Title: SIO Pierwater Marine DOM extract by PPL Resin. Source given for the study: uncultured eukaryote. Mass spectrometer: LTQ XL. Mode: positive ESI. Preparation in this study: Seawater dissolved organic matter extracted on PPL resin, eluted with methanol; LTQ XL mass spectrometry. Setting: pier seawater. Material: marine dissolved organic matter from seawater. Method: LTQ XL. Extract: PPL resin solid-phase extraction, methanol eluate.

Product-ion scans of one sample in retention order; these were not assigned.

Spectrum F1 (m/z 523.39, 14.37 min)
>70% | 491.2214
30-70% | 479.3358, 505.3091
10-30% | 434.3995, 435.3522, 449.2956, 461.4189, 463.3106, 487.4040, 504.6149
<10% | 395.2759, 421.2984, 447.2956, 492.2540

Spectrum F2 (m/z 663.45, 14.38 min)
>70% | 631.3774
30-70% | 645.4294
10-30% | 535.4077, 589.4096, 601.3987, 603.4193, 619.4859, 627.4227, 630.4112, 632.3646, 644.4827
<10% | 575.3747, 587.3853, 646.4435

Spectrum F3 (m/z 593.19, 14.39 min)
>70% | 561.3181
30-70% | 533.2845, 549.3558, 560.3758, 574.4788, 575.3622
10-30% | 465.3810, 519.4213, 531.3646, 548.3442
<10% | 489.2780, 505.3838, 517.3425, 557.3853

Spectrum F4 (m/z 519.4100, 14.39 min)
>70% | 487.3103
30-70% | 475.2683, 501.3096
10-30% | 431.2835, 445.4065, 457.2589, 459.3049, 483.4205
<10% | 391.3752, 443.4167, 473.2425, 488.3391, 489.3853, 491.3922

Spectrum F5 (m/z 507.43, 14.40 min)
>70% | 475.2746
30-70% | 489.2968
10-30% | 433.3104, 445.4104, 447.2531, 463.2991
<10% | 375.2496, 379.1566, 403.1561, 419.3855, 431.4037, 461.3804, 471.3626, 490.2248

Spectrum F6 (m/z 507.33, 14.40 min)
>70% | 475.1443
30-70% | 489.3257
10-30% | 433.4102, 445.3109, 447.2630, 463.2903
<10% | 379.3516, 419.2702, 431.3829, 461.3403, 471.3687, 476.2340, 488.4811, 490.2287

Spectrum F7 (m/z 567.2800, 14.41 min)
>70% | 535.3564, 548.6602
30-70% | 523.4330, 549.4465
10-30% | 435.4568, 491.2556, 493.3328, 505.4133, 507.3138, 534.4201, 536.3323
<10% | 453.4501, 531.1855, 550.5001

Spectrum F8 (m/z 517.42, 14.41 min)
>70% | 485.2703
30-70% | 473.3288, 499.2679
10-30% | 429.3293, 443.2806, 455.3163, 457.2946, 481.2722
<10% | 389.2955, 441.4077, 486.2838, 487.3332, 489.3536, 500.3029

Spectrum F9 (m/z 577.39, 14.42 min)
>70% | 545.2901, 559.2856
30-70% | 517.3004, 533.4299
10-30% | 503.2963, 515.4214
<10% | 445.3614, 475.2814, 489.3675, 501.3655, 531.4373, 541.3301, 546.3251, 547.2839

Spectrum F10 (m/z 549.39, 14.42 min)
>70% | 517.2650
30-70% | 505.3664, 531.3089
10-30% | 475.3661, 487.3386, 489.2903, 513.4060
<10% | 421.3961, 461.4098, 473.3398, 499.3140, 518.2753, 519.4578, 532.4114

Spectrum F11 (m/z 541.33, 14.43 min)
>70% | 509.3337
30-70% | 467.3706, 481.2649, 523.2615
10-30% | 413.2717, 453.3864, 479.3260, 497.3597, 505.3033, 511.3864
<10% | 437.2307, 451.3986, 503.3320, 513.3320

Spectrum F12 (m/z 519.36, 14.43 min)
>70% | 487.2911, 501.3489
30-70% | 459.3211, 475.3022
10-30% | 431.2676, 443.3435, 445.2791, 457.2869, 486.6781, 489.3669
<10% | 391.2320, 483.2945, 491.4449, 502.3715

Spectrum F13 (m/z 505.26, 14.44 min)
>70% | 473.2097
30-70% | 461.3150, 487.3501
10-30% | 417.3182, 429.2506, 431.3156, 443.2809, 445.3415
<10% | 377.2901, 401.3121, 459.2216, 469.3753, 475.3205, 477.2491

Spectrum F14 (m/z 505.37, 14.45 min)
>70% | 473.2328, 487.3041
30-70% | 461.4125
10-30% | 431.2643, 443.3333, 445.3193
<10% | 401.1996, 417.3031, 429.3073, 455.3313, 460.7234, 469.3161, 474.3302, 477.2509

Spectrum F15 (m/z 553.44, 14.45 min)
>70% | 521.2775
30-70% | 493.3177, 535.3092
10-30% | 479.4424, 491.2621, 509.3743, 517.3737
<10% | 425.3462, 449.2692, 451.3456, 465.3044, 478.8107, 522.3525, 523.4529

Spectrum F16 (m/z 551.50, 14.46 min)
>70% | 519.3078
30-70% | 533.3609
10-30% | 477.3793, 489.4011, 491.3012, 507.4360, 520.2786, 534.3589
<10% | 423.3382, 447.3690, 449.3113, 463.3434, 475.3765, 515.3820

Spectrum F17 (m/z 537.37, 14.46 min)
>70% | 505.2758
30-70% | 493.3442, 519.3302
10-30% | 463.3139, 475.3654, 477.2955, 504.6598, 506.3096, 518.4791
<10% | 433.3795, 449.2731, 461.2601, 501.3487, 520.2811

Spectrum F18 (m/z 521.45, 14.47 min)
>70% | 489.2761
30-70% | 503.2697
10-30% | 447.2754, 459.2186, 461.2782, 477.2713
<10% | 393.3578, 417.3601, 433.2358, 445.1335, 485.2830, 490.2915, 491.4061, 504.3870

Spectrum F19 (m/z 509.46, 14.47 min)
>70% | 477.2783
30-70% | 449.2812, 491.2431
10-30% | 435.2018, 447.3674, 465.2594, 473.3123
<10% | 381.2955, 405.3162, 421.2138, 433.3199, 478.3221, 481.3379, 492.5187

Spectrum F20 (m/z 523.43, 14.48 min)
>70% | 491.2679, 505.2120
30-70% | 463.2851
10-30% | 435.4241, 447.3733, 449.1781, 461.3013, 479.2880, 487.2661, 492.3533
<10% | 395.3796, 473.3563, 493.3386, 506.2957

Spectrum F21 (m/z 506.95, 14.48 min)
>70% | 475.2690
30-70% | 463.2863, 474.3269, 488.3109, 489.2838
10-30% | 433.3159, 445.3104, 446.3266, 447.3115, 462.3191
<10% | 379.3039, 419.2403, 431.3441, 471.3944

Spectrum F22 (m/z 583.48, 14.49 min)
>70% | 551.2853, 565.3464
10-30% | 509.3305, 521.3559, 523.2186, 539.3469, 547.3818, 552.3353, 566.4359
<10% | 455.2947, 470.4849, 495.4007, 524.3474, 533.2250

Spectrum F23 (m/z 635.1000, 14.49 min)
>70% | 603.3538
30-70% | 602.3593, 616.3810, 617.3730
10-30% | 507.4475, 561.3329, 573.3918, 575.3304, 590.4620, 591.4625
<10% | 559.3965, 574.4002, 598.4698, 599.5474

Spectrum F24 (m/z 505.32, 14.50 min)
>70% | 473.2846
30-70% | 461.2941, 487.3995
10-30% | 431.2701, 443.3423, 445.2601
<10% | 401.2632, 417.3160, 429.4329, 459.2686, 469.3272, 475.3705, 477.3362, 486.7802

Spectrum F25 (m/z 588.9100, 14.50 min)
>70% | 557.3414
30-70% | 545.3951, 556.3286, 570.5319, 571.4191
10-30% | 362.3242, 457.4042, 461.4404, 475.5712, 513.4069, 515.3812, 527.3664, 529.3806, 544.6004

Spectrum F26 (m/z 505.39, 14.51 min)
>70% | 473.3136
30-70% | 461.3111, 487.2906
10-30% | 429.3344, 431.3148, 443.2948, 445.3633
<10% | 377.3632, 403.2532, 417.3073, 447.4539, 469.2928, 474.3293, 488.3229

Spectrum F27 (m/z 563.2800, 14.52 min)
>70% | 531.3134
30-70% | 503.2956, 519.3703, 545.4269
10-30% | 475.3448, 489.3359, 501.3969, 527.2558, 530.4949, 544.4930
<10% | 459.2747, 487.3394, 505.3952, 517.2814

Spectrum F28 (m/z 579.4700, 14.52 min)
>70% | 547.2791
30-70% | 561.3603
10-30% | 503.2966, 505.3691, 517.3728, 519.3384, 535.3384, 548.3914, 562.3648
<10% | 451.4023, 491.3181, 520.3389, 536.4474, 543.4401

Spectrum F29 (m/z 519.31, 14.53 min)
>70% | 487.2830
30-70% | 475.3057, 501.3196
10-30% | 431.1456, 445.2821, 457.2657, 459.2415
<10% | 415.3801, 443.2283, 483.1183, 486.4097, 489.3996, 491.3354, 500.4039

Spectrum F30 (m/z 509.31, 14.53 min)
>70% | 477.2833
30-70% | 449.2451, 465.2299, 491.3727
10-30% | 421.3798, 435.2371, 447.3898, 476.5135
<10% | 405.3083, 433.3699, 459.3071, 463.3541, 473.4077, 490.3755

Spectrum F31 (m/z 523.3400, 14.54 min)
>70% | 491.3033
30-70% | 463.2642, 479.3015, 504.5698, 505.3459
10-30% | 435.4388, 449.3405, 461.3745, 487.2885, 490.4304
<10% | 395.2070, 419.2658, 447.3127, 493.2401

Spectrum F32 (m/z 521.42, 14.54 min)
>70% | 489.2879
30-70% | 477.3605, 503.2772
10-30% | 447.3337, 459.2736, 461.2768
<10% | 393.3896, 417.3301, 433.3085, 445.3713, 471.3012, 485.2147, 490.3514, 504.3519

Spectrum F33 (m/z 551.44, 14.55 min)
>70% | 519.3107
30-70% | 491.2086, 533.3475
10-30% | 477.3009, 489.2625, 507.4473, 515.3552
<10% | 423.3484, 449.3437, 463.4734, 475.3768, 520.3482, 521.4006, 523.3842

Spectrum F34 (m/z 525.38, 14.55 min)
>70% | 493.2603
30-70% | 465.2855, 507.3718
10-30% | 451.4297, 463.4061, 481.3051, 489.2659, 506.7662
<10% | 397.3354, 421.1232, 437.3737, 449.3223, 495.3610, 497.4804

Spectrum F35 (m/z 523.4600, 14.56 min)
>70% | 491.2979
30-70% | 505.3088
10-30% | 435.4522, 449.3264, 461.4620, 463.2778, 479.3339, 492.3681, 506.3598
<10% | 395.1240, 447.3462, 464.3162, 473.3619, 487.3570

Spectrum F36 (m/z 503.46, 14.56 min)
>70% | 471.2341
30-70% | 459.3378, 485.2905
10-30% | 375.3226, 429.3705, 441.2605, 443.2928, 467.2982, 472.3314, 486.4447
<10% | 415.3171, 427.2719, 442.5399, 475.2877

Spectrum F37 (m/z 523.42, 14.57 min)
>70% | 491.2581
30-70% | 479.3115, 505.3316
10-30% | 435.3150, 449.3541, 461.4141, 463.3035, 487.3547
<10% | 421.3710, 434.4126, 447.3683, 492.2960, 493.4002, 504.3592

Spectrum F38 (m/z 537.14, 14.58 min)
>70% | 505.3627
30-70% | 477.3482, 493.3721, 504.3278, 518.3049, 519.3121
10-30% | 449.3270, 463.3027, 475.2657, 476.3497, 492.3178, 501.2665
<10% | 433.3147, 461.2770

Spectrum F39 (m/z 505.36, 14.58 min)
>70% | 473.2901, 487.2706
30-70% | 461.2968
10-30% | 429.4004, 431.2875, 443.3281, 445.2658, 469.1729
<10% | 417.2863, 419.3036, 455.3288, 459.2704, 474.2766, 488.4122

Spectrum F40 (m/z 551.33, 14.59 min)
>70% | 519.2249
30-70% | 491.3250, 533.4025
10-30% | 477.3481, 489.3948, 507.4205, 532.7400
<10% | 423.3450, 447.4512, 449.2822, 463.3708, 475.1877, 505.2870, 515.3950

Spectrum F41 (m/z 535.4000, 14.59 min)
>70% | 503.2851
30-70% | 491.3671, 517.2626
10-30% | 459.3212, 461.2289, 473.4185, 475.2957, 499.3320
<10% | 407.2381, 431.3580, 447.2892, 489.3060, 507.3558, 518.4282

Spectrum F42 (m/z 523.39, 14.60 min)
>70% | 491.2879
30-70% | 463.2631, 505.3546
10-30% | 435.3066, 447.3320, 449.4022, 461.3882, 479.4081, 504.6972
<10% | 391.3025, 419.3162, 421.3580, 487.3847, 493.4261

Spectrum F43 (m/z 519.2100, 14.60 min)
>70% | 487.3229
30-70% | 459.2819, 475.3698, 486.3915, 500.3349, 501.2884
10-30% | 443.3684, 445.3936, 457.4158, 458.3191, 473.3217, 474.3773
<10% | 431.3844, 483.3429

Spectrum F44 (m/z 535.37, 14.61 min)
>70% | 503.3387
30-70% | 475.2828, 491.3459, 517.3552
10-30% | 431.2267, 447.2833, 461.3365, 473.4037
<10% | 391.2791, 445.3694, 459.2500, 499.2424, 507.3683, 516.6854

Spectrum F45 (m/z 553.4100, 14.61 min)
>70% | 521.3386
30-70% | 493.2603, 509.3267, 535.3275
10-30% | 479.4117, 491.3958, 517.5009
<10% | 425.2101, 465.3795, 477.3941, 503.3376, 520.6562, 522.4366, 536.3408

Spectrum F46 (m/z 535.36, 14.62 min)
>70% | 503.3277
30-70% | 491.3123, 517.3293
10-30% | 461.3271, 473.2933, 475.1630, 516.4171
<10% | 407.3433, 447.2842, 459.3444, 499.3630, 502.5444, 504.3953, 518.4472

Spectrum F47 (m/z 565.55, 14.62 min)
>70% | 533.2923
30-70% | 505.3819, 521.3298, 547.3139
10-30% | 461.2900, 477.3866, 491.4099, 503.3974, 529.3945
<10% | 475.2360, 489.3757, 506.4348, 534.3214, 535.3676

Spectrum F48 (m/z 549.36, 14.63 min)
>70% | 517.2324
30-70% | 505.3178, 531.3228
10-30% | 473.3445, 475.3313, 487.3661, 489.2828
<10% | 421.3018, 461.2699, 490.3295, 499.4207, 513.2640, 518.3660, 530.5529

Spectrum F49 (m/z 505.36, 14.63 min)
>70% | 473.2452
30-70% | 461.3235, 487.3218
10-30% | 429.3675, 431.3359, 443.2904, 445.2283, 469.2839
<10% | 377.3672, 403.3281, 417.3302, 459.3405, 474.2537, 477.3121

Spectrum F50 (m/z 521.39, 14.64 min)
>70% | 489.2646
30-70% | 477.2857, 503.2599
10-30% | 447.2952, 459.2382, 461.2872, 504.3702
<10% | 393.3066, 419.3423, 433.3235, 445.3516, 485.3445, 490.3000, 491.3351

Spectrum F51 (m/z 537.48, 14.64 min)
>70% | 505.2758
30-70% | 477.2388, 519.3397
10-30% | 463.3947, 475.2728, 493.3686
<10% | 435.3539, 449.4101, 461.2896, 478.2957, 501.4227, 506.2783, 507.3288, 520.4644

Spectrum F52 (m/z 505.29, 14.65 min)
>70% | 473.2309
30-70% | 461.2556, 487.2570
10-30% | 431.3309, 443.3199, 445.2400, 469.2515
<10% | 377.3008, 401.2363, 417.2178, 429.2591, 475.3513, 477.4175, 488.3631

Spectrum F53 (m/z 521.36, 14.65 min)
>70% | 489.3389
30-70% | 477.3287, 503.3642
10-30% | 433.3603, 445.3593, 447.3563, 459.3707, 461.3868, 502.5216
<10% | 393.3480, 417.3767, 485.3157, 490.3958, 504.3663

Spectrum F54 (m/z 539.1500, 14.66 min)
>70% | 507.3110
30-70% | 479.3198, 506.3629, 520.3994, 521.3399
10-30% | 451.4136, 464.3765, 465.4016, 477.2653, 478.2829, 494.4199, 495.3575, 503.3490, 509.4860

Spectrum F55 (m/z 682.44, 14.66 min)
>70% | 650.4160, 664.4588
30-70% | 649.4147, 651.3796, 663.5283
10-30% | 608.4819, 609.4058, 621.4553, 622.4194, 623.3595, 637.5387, 638.4520, 646.4139, 665.4482

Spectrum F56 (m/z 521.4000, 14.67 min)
>70% | 489.3043, 503.2675
30-70% | 461.2411, 477.3872
10-30% | 417.3487, 445.2228, 447.3804, 459.3579
<10% | 393.4020, 433.2859, 463.3555, 475.3429, 491.3305, 493.2484

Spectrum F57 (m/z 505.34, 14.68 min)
>70% | 473.2743
30-70% | 461.3163, 487.3001
10-30% | 429.3588, 431.4488, 443.3990, 445.1652, 469.3642
<10% | 377.2327, 417.3891, 447.3272, 459.2447, 475.3723, 488.3646

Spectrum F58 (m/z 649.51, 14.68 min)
>70% | 617.3421
30-70% | 631.3481
10-30% | 575.3832, 587.4674, 589.3787, 605.4464, 606.3619, 613.3141, 618.3847, 632.3578
<10% | 521.3904, 561.3819, 576.3066, 599.4908

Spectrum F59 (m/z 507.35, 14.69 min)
>70% | 475.2414
30-70% | 447.2177, 463.2997, 489.3279
10-30% | 419.1920, 433.2461, 445.3536
<10% | 403.2368, 405.2854, 431.2688, 461.3082, 471.2799, 479.3724, 488.6998

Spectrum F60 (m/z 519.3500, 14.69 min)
>70% | 487.3437
30-70% | 475.2187, 501.3022
10-30% | 391.4103, 445.2466, 457.2919, 459.2546, 500.5317
<10% | 373.4257, 431.2984, 443.2966, 483.3013, 491.3486, 502.2908
